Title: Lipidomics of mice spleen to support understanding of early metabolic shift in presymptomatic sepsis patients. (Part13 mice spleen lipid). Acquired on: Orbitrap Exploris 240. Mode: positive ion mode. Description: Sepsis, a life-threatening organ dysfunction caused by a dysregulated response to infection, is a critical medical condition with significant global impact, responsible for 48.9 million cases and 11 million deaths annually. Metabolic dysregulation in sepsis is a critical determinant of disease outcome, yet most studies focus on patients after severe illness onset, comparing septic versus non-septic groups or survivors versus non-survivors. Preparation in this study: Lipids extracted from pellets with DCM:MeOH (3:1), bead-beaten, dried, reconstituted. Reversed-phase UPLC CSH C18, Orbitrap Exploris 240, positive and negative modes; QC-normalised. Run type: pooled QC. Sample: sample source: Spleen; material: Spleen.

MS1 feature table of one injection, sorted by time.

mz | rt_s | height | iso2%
1072.234 | 673 | 7.1e6 | 93
838.632 | 673 | 1.6e6 | -
1070.219 | 673 | 5.3e5 | -
824.616 | 675 | 1.1e6 | 17
1148.306 | 676 | 1.7e6 | 99
778.573 | 679 | 1.9e6 | -
853.251 | 679 | 6.4e5 | -
1223.325 | 680 | 1.6e6 | -
850.251 | 681 | 2.1e6 | 67
778.230 | 681 | 5.0e5 | -
1222.325 | 682 | 1.4e6 | -
1225.324 | 682 | 1.2e6 | 45
817.193 | 683 | 3.0e6 | 62
855.149 | 684 | 3.2e6 | 81
876.266 | 684 | 8.3e5 | 71
835.325 | 684 | 5.5e5 | -
862.251 | 684 | 3.7e6 | 66
1086.292 | 689 | 5.2e5 | -
772.621 | 690 | 2.1e6 | -
1087.292 | 690 | 5.8e5 | 71
1058.256 | 691 | 2.5e6 | 102
1115.320 | 691 | 5.3e5 | 64
754.575 | 692 | 1.4e6 | 12
878.245 | 692 | 7.5e5 | 68
796.622 | 694 | 4.6e6 | 14
1041.298 | 694 | 6.7e5 | 50
984.237 | 695 | 7.1e6 | 84
1012.266 | 695 | 9.3e5 | 79
1040.295 | 695 | 5.5e5 | -
778.250 | 697 | 6.0e5 | -
774.253 | 698 | 4.7e6 | 56
1072.306 | 698 | 9.3e5 | -
822.637 | 698 | 8.2e5 | 13
1075.298 | 698 | 5.6e5 | -
1104.174 | 700 | 1.0e6 | -
1100.266 | 702 | 3.4e6 | 99
800.616 | 702 | 8.4e5 | 15
1105.173 | 702 | 1.0e6 | 66
1160.234 | 702 | 5.2e5 | 95
702.544 | 703 | 2.3e6 | 11
